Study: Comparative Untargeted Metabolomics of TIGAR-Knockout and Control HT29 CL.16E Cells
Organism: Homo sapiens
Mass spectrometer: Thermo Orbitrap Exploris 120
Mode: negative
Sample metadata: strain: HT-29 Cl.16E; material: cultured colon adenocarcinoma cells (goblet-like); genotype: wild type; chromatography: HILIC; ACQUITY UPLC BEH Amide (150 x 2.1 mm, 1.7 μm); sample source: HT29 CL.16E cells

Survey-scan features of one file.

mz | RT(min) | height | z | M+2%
87.0087 | 4.54 | 1.4e6 | - | -
358.0321 | 4.54 | 6.4e5 | - | -
211.0014 | 4.54 | 5.6e5 | - | -
128.0353 | 4.55 | 2.0e6 | - | -
231.0987 | 4.55 | 6.8e5 | - | -
324.0508 | 4.55 | 1.5e6 | - | -
170.0459 | 4.55 | 1.2e6 | - | -
144.0666 | 4.55 | 5.0e5 | - | -
124.0074 | 4.56 | 1.6e6 | - | -
314.0649 | 4.56 | 5.6e5 | - | -
518.1021 | 4.56 | 6.8e5 | 1 | -
278.0882 | 4.56 | 6.4e5 | - | -
87.0200 | 4.57 | 9.3e5 | - | -
292.0610 | 4.57 | 6.6e5 | - | -
87.0087 | 4.57 | 1.7e6 | - | -
378.1513 | 4.57 | 1.3e6 | 1 | -
165.0405 | 4.57 | 4.6e5 | - | -
112.9612 | 4.58 | 2.1e6 | - | -
95.9802 | 4.58 | 9.8e5 | - | -
563.0762 | 4.58 | 5.6e5 | 1 | -
87.0087 | 4.59 | 1.9e6 | - | -
533.1130 | 4.59 | 1.4e6 | 1 | 9
74.0247 | 4.59 | 6.5e5 | - | -
172.9579 | 4.60 | 1.8e6 | - | -
103.0037 | 4.60 | 1.7e6 | - | -
165.0339 | 4.60 | 1.1e6 | - | -
167.9972 | 4.60 | 6.7e5 | - | -
164.9550 | 4.60 | 2.2e6 | - | -
112.0517 | 4.61 | 1.1e6 | - | -
129.0194 | 4.62 | 3.1e6 | 1 | -
309.1019 | 4.62 | 1.2e6 | 1 | -
138.9707 | 4.62 | 1.1e6 | - | -
74.0247 | 4.62 | 9.0e5 | - | -
384.1520 | 4.62 | 6.6e5 | 1 | -
211.9966 | 4.62 | 6.2e5 | - | -
286.0681 | 4.62 | 4.7e5 | - | -
287.0344 | 4.62 | 4.5e5 | - | -
324.0508 | 4.63 | 3.0e6 | 1 | -
562.0920 | 4.63 | 1.9e6 | 1 | -
261.0551 | 4.63 | 4.6e5 | - | -
280.1039 | 4.63 | 1.1e6 | 1 | -
240.0626 | 4.63 | 9.0e5 | 1 | -
252.0626 | 4.63 | 8.7e5 | 1 | -
226.0833 | 4.63 | 8.5e5 | 1 | -
331.0437 | 4.63 | 8.2e5 | - | -
306.0567 | 4.63 | 5.3e5 | 1 | -
260.0711 | 4.63 | 5.2e5 | - | -
194.9059 | 4.64 | 2.5e6 | - | -
286.0504 | 4.64 | 1.5e6 | 1 | 6
282.0422 | 4.64 | 1.1e6 | - | -
306.0484 | 4.64 | 1.0e6 | 1 | -
87.0200 | 4.64 | 1.0e6 | - | -
133.0143 | 4.64 | 8.3e5 | - | -
242.0783 | 4.64 | 7.9e5 | - | -
259.0394 | 4.64 | 5.5e5 | - | -
300.0299 | 4.64 | 4.3e5 | - | -
256.0398 | 4.64 | 1.0e6 | - | -
202.0833 | 4.64 | 5.8e5 | - | -
156.0302 | 4.65 | 1.4e6 | - | -
424.5787 | 4.65 | 1.9e6 | 2 | -
561.1079 | 4.66 | 5.0e5 | - | -
88.0404 | 4.66 | 4.7e6 | 1 | -
156.0303 | 4.66 | 2.5e6 | 1 | -
115.0037 | 4.66 | 1.8e6 | 1 | -
850.1653 | 4.66 | 1.1e6 | - | -
257.0779 | 4.67 | 3.3e6 | 1 | -
580.1026 | 4.67 | 1.3e6 | 1 | -
112.0517 | 4.67 | 1.1e6 | - | -
112.0404 | 4.67 | 7.1e5 | - | -
408.1619 | 4.67 | 4.6e5 | - | -
112.9611 | 4.67 | 2.1e6 | - | -
239.0674 | 4.67 | 5.2e5 | - | -
87.0200 | 4.68 | 6.7e5 | - | -
242.0436 | 4.68 | 5.9e5 | - | -
243.0275 | 4.68 | 6.6e5 | - | -
305.0689 | 4.68 | 9.2e5 | 1 | -
231.0623 | 4.69 | 1.7e6 | 1 | -
112.9611 | 4.70 | 1.9e6 | 1 | -
197.0931 | 4.70 | 8.7e5 | - | -
154.9474 | 4.70 | 3.1e6 | - | -
172.9579 | 4.71 | 2.8e6 | - | -
258.0732 | 4.71 | 1.7e6 | 1 | -
196.9943 | 4.71 | 1.3e6 | - | -
232.9247 | 4.71 | 8.4e5 | - | -
214.0834 | 4.71 | 5.9e5 | - | -
221.0307 | 4.71 | 5.0e5 | - | -
261.0729 | 4.71 | 1.1e6 | - | -
154.9474 | 4.72 | 3.0e6 | - | -
196.9943 | 4.73 | 1.2e6 | - | -
197.0932 | 4.73 | 9.6e5 | - | -
181.0718 | 4.73 | 4.8e6 | 1 | -
326.0393 | 4.73 | 1.8e6 | - | -
196.0017 | 4.73 | 7.1e5 | - | -
243.0623 | 4.74 | 4.2e6 | 1 | -
96.9696 | 4.74 | 1.8e6 | - | -
101.0244 | 4.74 | 1.2e6 | - | -
166.9751 | 4.75 | 6.1e5 | - | -
199.0013 | 4.75 | 5.0e5 | - | -
178.9838 | 4.75 | 4.5e5 | - | -
133.0143 | 4.76 | 6.4e5 | - | -
